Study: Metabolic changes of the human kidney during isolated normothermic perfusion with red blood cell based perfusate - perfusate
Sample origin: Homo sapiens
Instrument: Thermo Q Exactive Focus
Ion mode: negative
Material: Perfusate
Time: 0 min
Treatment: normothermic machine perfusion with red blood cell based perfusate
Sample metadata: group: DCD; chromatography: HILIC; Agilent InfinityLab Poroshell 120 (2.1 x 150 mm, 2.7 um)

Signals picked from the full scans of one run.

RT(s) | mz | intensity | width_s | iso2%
932 | 174.892 | 6.5e4 | 3 | -
932 | 85.029 | 5.7e4 | 230 | -
933 | 174.894 | 1.7e5 | 5 | -
933 | 78.958 | 1.9e5 | 9 | -
935 | 78.958 | 1.7e5 | 7 | -
935 | 119.069 | 5.5e4 | 24 | -
937 | 76.970 | 5.8e4 | 3 | -
937 | 105.019 | 1.3e5 | 13 | -
938 | 125.900 | 3.4e4 | 5 | -
938 | 78.958 | 1.7e5 | 7 | -
939 | 196.903 | 3.7e4 | 5 | -
940 | 175.020 | 1.5e5 | 5 | -
942 | 78.958 | 1.7e5 | 9 | -
942 | 76.970 | 6.2e4 | 4 | -
942 | 125.900 | 3.3e4 | 4 | -
944 | 196.903 | 3.4e4 | 9 | -
945 | 358.906 | 5.1e4 | 199 | -
945 | 125.900 | 3.8e4 | 5 | -
947 | 115.007 | 2.2e5 | 164 | -
947 | 96.977 | 9.6e4 | 77 | -
947 | 78.958 | 1.7e5 | 4 | -
949 | 76.970 | 6.3e4 | 3 | -
950 | 78.958 | 1.6e5 | 5 | -
951 | 125.900 | 3.7e4 | 5 | -
952 | 125.900 | 3.1e4 | 6 | -
952 | 78.958 | 1.7e5 | 4 | -
955 | 175.006 | 4.1e4 | 8 | -
955 | 174.907 | 3.6e4 | 22 | -
956 | 125.900 | 3.6e4 | 10 | -
956 | 76.970 | 6.3e4 | 8 | -
957 | 156.894 | 3.0e4 | 28 | -
958 | 175.017 | 1.4e5 | 2 | -
958 | 96.977 | 6.9e4 | 3 | -
959 | 131.082 | 9.0e4 | 38 | -
959 | 78.958 | 1.8e5 | 16 | -
959 | 183.130 | 1.5e5 | 22 | -
960 | 175.018 | 1.7e5 | 9 | -
960 | 185.140 | 7.9e4 | 22 | -
960 | 136.991 | 6.3e4 | 31 | -
960 | 173.104 | 4.9e4 | 25 | -
961 | 96.977 | 9.8e4 | 13 | -
961 | 175.021 | 6.6e4 | 4 | -
962 | 140.121 | 5.9e4 | 20 | -
963 | 140.986 | 8.0e4 | 67 | -
963 | 276.887 | 4.4e4 | 32 | -
964 | 136.991 | 6.7e4 | 33 | -
964 | 76.970 | 6.2e4 | 6 | -
966 | 125.900 | 3.8e4 | 9 | -
966 | 78.958 | 1.7e5 | 5 | -
966 | 78.958 | 1.4e5 | 5 | -
967 | 174.893 | 1.7e5 | 6 | -
967 | 84.009 | 4.2e4 | 12 | -
967 | 125.900 | 3.8e4 | 7 | -
969 | 78.958 | 1.5e5 | 3 | -
970 | 122.025 | 3.7e4 | 115 | -
970 | 78.958 | 1.6e5 | 5 | -
972 | 76.970 | 5.4e4 | 3 | -
973 | 174.895 | 1.7e5 | 7 | -
974 | 78.958 | 1.7e5 | 6 | -
975 | 174.893 | 1.5e5 | 3 | -
975 | 76.970 | 5.6e4 | 1 | -
975 | 125.900 | 3.1e4 | 2 | -
976 | 175.019 | 1.5e5 | 11 | -
976 | 119.069 | 5.4e4 | 20 | -
977 | 118.999 | 4.5e4 | 6 | -
978 | 78.958 | 1.6e5 | 7 | -
978 | 174.896 | 1.6e5 | 3 | -
979 | 76.970 | 6.3e4 | 5 | -
979 | 228.009 | 2.9e4 | 3 | -
979 | 175.018 | 1.6e5 | 14 | -
980 | 105.019 | 1.4e5 | 36 | -
980 | 118.999 | 4.8e4 | 8 | -
981 | 174.899 | 5.2e4 | 40 | -
981 | 78.958 | 1.6e5 | 4 | -
981 | 125.900 | 4.0e4 | 8 | -
983 | 76.970 | 6.6e4 | 17 | -
983 | 146.101 | 4.4e4 | 42 | -
983 | 113.024 | 3.3e4 | 23 | -
984 | 175.020 | 1.3e5 | 3 | -
984 | 78.958 | 2.0e5 | 4 | -
987 | 175.006 | 3.1e4 | 21 | -
988 | 125.900 | 3.4e4 | 5 | -
990 | 125.900 | 3.2e4 | 2 | -
991 | 119.070 | 5.6e4 | 4 | -
992 | 125.900 | 3.4e4 | 2 | -
992 | 174.892 | 1.3e5 | 4 | -
993 | 175.020 | 1.3e5 | 2 | -
994 | 92.034 | 2.5e5 | 317 | -
995 | 101.024 | 1.2e5 | 419 | -
995 | 78.958 | 1.7e5 | 15 | -
995 | 125.900 | 3.5e4 | 8 | -
997 | 174.893 | 1.5e5 | 4 | -
997 | 118.999 | 5.3e4 | 3 | -
998 | 115.040 | 1.4e5 | 331 | -
998 | 174.896 | 1.2e5 | 4 | -
998 | 119.001 | 5.1e4 | 4 | -
998 | 174.907 | 3.4e4 | 33 | -
999 | 175.018 | 1.5e5 | 4 | -
999 | 78.959 | 1.0e5 | 10 | -
999 | 119.069 | 5.4e4 | 10 | -
999 | 78.958 | 1.5e5 | 15 | -
999 | 156.012 | 6.1e4 | 405 | -
1002 | 174.893 | 1.5e5 | 4 | -
1004 | 119.070 | 5.4e4 | 3 | -
1004 | 175.019 | 1.5e5 | 3 | -
1005 | 236.971 | 4.0e4 | 176 | -
1006 | 136.991 | 6.1e4 | 18 | -
1007 | 174.894 | 1.5e5 | 4 | -
1007 | 76.970 | 6.4e4 | 17 | -
1007 | 119.000 | 5.2e4 | 5 | -
1008 | 87.045 | 4.3e4 | 87 | -
1008 | 88.012 | 3.0e4 | 9 | -
1010 | 175.018 | 1.5e5 | 3 | -
1010 | 229.001 | 7.7e4 | 288 | -
1010 | 119.069 | 5.3e4 | 8 | -
1010 | 125.900 | 3.5e4 | 10 | -
1010 | 117.019 | 7.4e4 | 232 | -
1012 | 78.958 | 1.5e5 | 7 | -
1013 | 174.894 | 1.5e5 | 5 | -
1014 | 76.970 | 5.6e4 | 2 | -
1014 | 119.000 | 5.1e4 | 6 | -
1014 | 228.009 | 3.3e4 | 6 | -
1015 | 173.072 | 5.8e4 | 453 | -
1015 | 103.040 | 1.5e5 | 408 | -
1016 | 140.986 | 9.0e4 | 52 | -
1016 | 125.900 | 3.6e4 | 6 | -
1017 | 136.991 | 6.4e4 | 7 | -
1017 | 119.069 | 4.3e4 | 4 | -
1018 | 125.900 | 3.9e4 | 2 | -
1019 | 175.019 | 1.5e5 | 9 | -
1019 | 78.958 | 1.5e5 | 7 | -
1019 | 96.977 | 9.6e4 | 68 | -
1021 | 119.069 | 5.4e4 | 9 | -
1021 | 78.959 | 9.9e4 | 3 | -
1021 | 119.071 | 3.1e4 | 1 | -
1022 | 174.895 | 1.5e5 | 4 | -
1023 | 78.958 | 1.4e5 | 5 | -
1023 | 130.060 | 3.3e4 | 8 | -
1024 | 174.893 | 1.4e5 | 6 | -
1024 | 136.991 | 6.2e4 | 5 | -
1024 | 118.999 | 4.8e4 | 6 | -
1024 | 78.958 | 1.4e5 | 2 | -
1025 | 175.017 | 1.4e5 | 4 | -
1025 | 174.899 | 7.3e4 | 7 | -
1025 | 78.959 | 1.0e5 | 1 | -
1025 | 76.970 | 6.9e4 | 13 | -
1025 | 175.004 | 3.1e4 | 6 | -
1027 | 119.001 | 4.9e4 | 3 | -
1027 | 78.958 | 1.4e5 | 4 | -
1028 | 174.892 | 8.0e4 | 1 | -
1028 | 88.040 | 4.9e4 | 231 | -
1028 | 125.900 | 4.4e4 | 7 | -
1029 | 129.019 | 2.6e5 | 88 | -
1030 | 174.893 | 1.3e5 | 3 | -
1030 | 90.028 | 5.0e4 | 202 | -
1031 | 125.900 | 3.8e4 | 5 | -
1031 | 119.070 | 5.4e4 | 10 | -
1033 | 119.070 | 4.6e4 | 2 | -
1034 | 175.018 | 1.4e5 | 6 | -
1034 | 374.865 | 3.9e4 | 23 | -
1034 | 125.900 | 3.5e4 | 3 | -
1035 | 78.958 | 1.4e5 | 7 | -
1035 | 159.077 | 3.0e4 | 13 | -
1036 | 119.000 | 4.8e4 | 3 | -
1036 | 78.958 | 1.4e5 | 8 | -
1036 | 175.005 | 3.1e4 | 11 | -
1037 | 174.895 | 1.4e5 | 16 | -
1037 | 119.000 | 5.2e4 | 3 | -
1037 | 125.900 | 3.2e4 | 3 | -
1040 | 125.900 | 3.5e4 | 3 | -
1040 | 78.958 | 1.4e5 | 5 | -
1041 | 76.970 | 6.7e4 | 11 | -
1042 | 119.000 | 5.2e4 | 4 | -
1042 | 79.956 | 3.0e4 | 6 | -
1045 | 175.019 | 1.3e5 | 3 | -
1045 | 174.892 | 4.9e4 | 2 | -
1046 | 125.900 | 3.6e4 | 6 | -
1047 | 171.103 | 1.4e5 | 613 | -
1047 | 125.900 | 3.7e4 | 5 | -
1047 | 119.000 | 4.8e4 | 4 | -
1048 | 175.020 | 1.3e5 | 2 | -
1048 | 119.070 | 4.4e4 | 2 | -
1049 | 119.000 | 4.7e4 | 3 | -
1049 | 78.958 | 1.5e5 | 3 | -
1052 | 105.019 | 1.4e5 | 184 | -
1052 | 76.970 | 6.5e4 | 12 | -
1053 | 151.061 | 4.7e4 | 264 | -
1054 | 174.907 | 3.4e4 | 18 | -
1054 | 125.900 | 3.4e4 | 4 | -
1055 | 175.018 | 1.4e5 | 7 | -
1055 | 78.958 | 1.4e5 | 8 | -
1055 | 119.069 | 5.7e4 | 7 | -
1057 | 228.004 | 1.0e5 | 285 | -
1057 | 119.000 | 5.3e4 | 5 | -
1057 | 78.958 | 1.5e5 | 10 | -
1057 | 174.895 | 1.4e5 | 7 | -
1059 | 175.020 | 1.2e5 | 3 | -
1060 | 119.001 | 5.0e4 | 3 | -
1061 | 76.970 | 6.4e4 | 3 | -
1061 | 131.071 | 5.1e4 | 260 | -
1062 | 120.035 | 1.6e5 | 412 | -
1063 | 175.018 | 1.3e5 | 5 | -
1063 | 174.899 | 3.7e4 | 5 | -
1065 | 196.903 | 6.3e4 | 56 | -
1065 | 125.900 | 3.2e4 | 19 | -
1065 | 174.893 | 1.2e5 | 2 | -
1067 | 174.895 | 1.4e5 | 5 | -
1067 | 119.071 | 4.0e4 | 3 | -
1067 | 119.000 | 5.4e4 | 7 | -
1068 | 228.009 | 3.0e4 | 8 | -
1068 | 130.060 | 3.0e4 | 4 | -
1069 | 175.020 | 1.1e5 | 2 | -
1070 | 175.018 | 1.3e5 | 5 | -
1070 | 118.999 | 4.0e4 | 3 | -
1072 | 174.896 | 1.3e5 | 5 | -
1072 | 119.001 | 4.5e4 | 3 | -
1074 | 175.019 | 1.3e5 | 3 | -
1074 | 119.070 | 5.4e4 | 3 | -
1074 | 78.958 | 1.4e5 | 8 | -
1076 | 256.871 | 5.8e4 | 283 | -
1076 | 174.893 | 1.3e5 | 6 | -
1076 | 118.999 | 5.1e4 | 6 | -
1077 | 76.970 | 6.6e4 | 5 | -
1077 | 78.959 | 1.5e5 | 18 | -
1078 | 175.017 | 1.3e5 | 6 | -
1079 | 125.900 | 3.3e4 | 5 | -
1080 | 228.009 | 3.1e4 | 3 | -
1081 | 175.020 | 1.2e5 | 4 | -
1081 | 119.070 | 4.7e4 | 5 | -
1081 | 174.907 | 2.9e4 | 13 | -
1082 | 78.958 | 1.4e5 | 9 | -
1082 | 174.895 | 1.3e5 | 5 | -
1082 | 76.970 | 6.7e4 | 7 | -
1083 | 133.014 | 7.0e4 | 102 | -
1084 | 125.900 | 3.5e4 | 6 | -
1084 | 119.000 | 5.2e4 | 6 | -
1085 | 175.017 | 1.2e5 | 6 | -
1085 | 76.970 | 7.2e4 | 7 | -
1089 | 180.900 | 8.3e4 | 342 | -
1090 | 174.895 | 1.3e5 | 10 | -
1090 | 119.000 | 5.3e4 | 6 | -
1090 | 78.958 | 1.3e5 | 14 | -
1090 | 125.900 | 3.1e4 | 3 | -
1091 | 122.025 | 3.3e4 | 35 | -
1091 | 175.020 | 1.1e5 | 7 | -
1091 | 119.070 | 4.8e4 | 4 | -
1093 | 125.900 | 3.1e4 | 2 | -
1093 | 143.071 | 7.8e4 | 379 | -
1095 | 78.958 | 1.3e5 | 8 | -
1095 | 360.958 | 8.0e4 | 230 | -
1098 | 434.833 | 3.9e4 | 59 | -
1099 | 175.020 | 1.1e5 | 4 | -
1100 | 245.015 | 1.1e5 | 293 | -
1100 | 202.035 | 3.8e4 | 143 | -
1100 | 175.018 | 1.2e5 | 5 | -
1100 | 78.958 | 1.2e5 | 17 | -
1102 | 174.899 | 4.1e4 | 16 | -
1102 | 162.982 | 8.2e4 | 610 | -
1103 | 118.999 | 4.7e4 | 5 | -
1103 | 174.895 | 1.2e5 | 18 | -
1103 | 119.000 | 5.6e4 | 20 | -
1105 | 138.020 | 7.7e4 | 588 | -
1105 | 111.000 | 5.7e4 | 287 | -
1106 | 125.900 | 3.6e4 | 11 | -
1106 | 175.015 | 4.7e4 | 4 | -
1106 | 385.007 | 4.0e4 | 38 | -
1107 | 412.826 | 3.9e4 | 37 | -
1108 | 76.970 | 7.5e4 | 17 | -
1108 | 148.973 | 3.9e4 | 248 | -
1108 | 749.125 | 3.1e4 | 60 | -
1109 | 175.017 | 7.8e4 | 5 | -
1110 | 332.084 | 1.5e5 | 434 | -
1110 | 78.959 | 6.3e4 | 3 | -
1110 | 140.986 | 1.0e5 | 149 | -
1110 | 76.970 | 7.8e4 | 5 | -
1111 | 78.958 | 1.1e5 | 32 | -
1111 | 125.900 | 3.5e4 | 6 | -
1112 | 349.098 | 7.9e4 | 119 | -
1112 | 384.904 | 3.1e4 | 42 | -
1114 | 334.848 | 1.8e5 | 70 | -
1114 | 372.970 | 6.3e4 | 47 | -
1114 | 228.009 | 3.3e4 | 14 | -
1115 | 174.893 | 8.0e4 | 5 | -
1116 | 78.959 | 7.2e4 | 6 | -
1116 | 125.900 | 3.9e4 | 2 | -
1117 | 276.879 | 7.5e4 | 283 | -
1117 | 125.900 | 3.5e4 | 3 | -
1117 | 174.895 | 8.7e4 | 7 | -
1117 | 119.001 | 5.2e4 | 12 | -
1117 | 174.899 | 3.6e4 | 8 | -
1117 | 122.025 | 3.3e4 | 30 | -
1117 | 175.016 | 6.5e4 | 5 | -
1119 | 294.993 | 1.9e5 | 53 | -
1119 | 293.997 | 5.2e4 | 61 | -
1120 | 342.947 | 4.1e4 | 73 | -
1121 | 175.017 | 7.0e4 | 7 | -
1121 | 78.958 | 6.1e4 | 1 | -
1121 | 125.900 | 3.9e4 | 6 | -
1122 | 168.980 | 1.5e5 | 364 | -
1122 | 76.970 | 8.0e4 | 3 | -
1124 | 156.005 | 1.8e5 | 510 | -
1124 | 114.936 | 4.1e4 | 102 | -
1125 | 76.970 | 8.2e4 | 1 | -
1125 | 78.959 | 5.6e4 | 8 | -
1126 | 464.036 | 1.4e5 | 366 | -
1126 | 157.005 | 1.1e5 | 440 | -
1126 | 348.921 | 3.0e4 | 45 | -
1126 | 236.920 | 8.2e4 | 49 | -
1126 | 368.944 | 7.7e4 | 53 | -
1127 | 174.899 | 4.3e4 | 20 | -
1128 | 125.900 | 3.9e4 | 4 | -
1128 | 168.988 | 3.1e4 | 7 | -
1128 | 76.970 | 8.5e4 | 5 | -
1129 | 119.070 | 5.4e4 | 28 | -
1129 | 428.911 | 4.4e4 | 33 | -
1129 | 306.926 | 3.4e4 | 49 | -
1130 | 254.931 | 7.2e4 | 52 | -
1130 | 390.878 | 7.1e4 | 47 | -
1130 | 314.897 | 3.8e4 | 49 | -
1130 | 324.937 | 6.6e4 | 81 | -
1130 | 352.859 | 2.7e5 | 56 | -
1130 | 294.890 | 1.5e5 | 59 | -
1130 | 335.848 | 3.5e4 | 40 | -
1131 | 430.836 | 5.9e4 | 44 | -
1131 | 372.867 | 4.4e4 | 42 | -
1131 | 158.952 | 3.8e4 | 5 | -
1131 | 79.956 | 3.0e4 | 4 | -
1132 | 76.970 | 8.8e4 | 3 | -
1132 | 313.900 | 4.7e4 | 49 | -
1133 | 356.907 | 4.7e4 | 50 | -
1134 | 196.895 | 7.5e4 | 220 | -
1134 | 253.933 | 1.0e5 | 54 | -
1134 | 408.888 | 1.0e5 | 52 | -
1134 | 76.970 | 9.3e4 | 6 | -
1134 | 288.082 | 7.2e4 | 16 | -
1134 | 175.019 | 5.5e4 | 6 | -
1134 | 288.949 | 3.7e4 | 35 | -
1135 | 167.983 | 2.1e5 | 372 | -
1135 | 331.910 | 7.9e4 | 54 | -
1135 | 353.859 | 5.0e4 | 51 | -
1135 | 96.960 | 9.5e4 | 60 | -
1135 | 348.103 | 1.3e5 | 448 | -
1136 | 285.919 | 6.2e4 | 60 | -
1136 | 119.071 | 4.1e4 | 1 | -
1137 | 125.900 | 4.3e4 | 14 | -
1138 | 235.923 | 1.1e5 | 56 | -
1138 | 119.069 | 5.5e4 | 1 | -
1138 | 298.895 | 4.0e4 | 42 | -
1138 | 265.148 | 7.9e4 | 83 | -
1138 | 175.020 | 4.8e4 | 3 | -
1138 | 119.001 | 4.7e4 | 5 | -
1139 | 343.995 | 1.2e5 | 58 | -
1139 | 167.987 | 4.9e4 | 245 | -
1139 | 190.035 | 3.3e4 | 58 | -
1141 | 309.174 | 3.0e4 | 73 | -
1142 | 254.938 | 4.7e4 | 55 | -
1143 | 270.926 | 3.0e4 | 43 | -
1143 | 122.025 | 3.0e4 | 65 | -
1143 | 119.070 | 4.3e4 | 3 | -
1144 | 136.991 | 7.0e4 | 233 | -
1144 | 174.896 | 4.3e4 | 14 | -
1144 | 79.956 | 2.9e4 | 4 | -
1144 | 96.977 | 1.3e5 | 112 | -
1144 | 110.976 | 3.1e4 | 66 | -
1144 | 78.959 | 5.1e4 | 18 | -
1144 | 147.946 | 4.5e4 | 174 | -
1144 | 125.900 | 4.1e4 | 10 | -
1144 | 424.077 | 3.8e4 | 84 | -
1146 | 286.916 | 3.0e4 | 43 | -
1146 | 388.893 | 4.0e4 | 45 | -
1147 | 79.956 | 2.9e4 | 3 | -
1147 | 290.077 | 3.9e4 | 41 | -
1147 | 270.889 | 3.9e4 | 74 | -
1147 | 175.020 | 3.6e4 | 2 | -
1150 | 76.970 | 9.8e4 | 3 | -
1150 | 216.854 | 8.6e4 | 53 | -
1150 | 78.959 | 4.1e4 | 12 | -
1152 | 213.964 | 5.3e4 | 73 | -
1152 | 78.959 | 4.1e4 | 4 | -
1152 | 316.045 | 9.8e4 | 56 | -
1152 | 270.062 | 4.5e4 | 52 | -
1153 | 174.899 | 4.8e4 | 16 | -
1153 | 125.900 | 4.2e4 | 10 | -
1153 | 96.977 | 1.3e5 | 2 | -
1154 | 196.910 | 9.5e4 | 75 | -
1154 | 112.955 | 4.1e4 | 90 | -
1155 | 284.919 | 2.7e5 | 75 | -
1155 | 76.970 | 9.9e4 | 5 | -
1155 | 197.903 | 4.1e4 | 65 | -
1155 | 139.007 | 4.0e4 | 62 | -
1155 | 289.076 | 2.3e5 | 63 | -
1155 | 350.861 | 3.6e4 | 75 | -
1156 | 78.958 | 4.4e4 | 9 | -
1157 | 292.086 | 6.3e4 | 54 | -
1158 | 119.070 | 4.2e4 | 5 | -
1159 | 78.959 | 3.1e4 | 18 | -
1160 | 236.929 | 9.8e4 | 54 | -
1161 | 332.917 | 3.0e4 | 34 | -
1161 | 76.970 | 1.1e5 | 13 | -
1162 | 96.977 | 1.3e5 | 9 | -
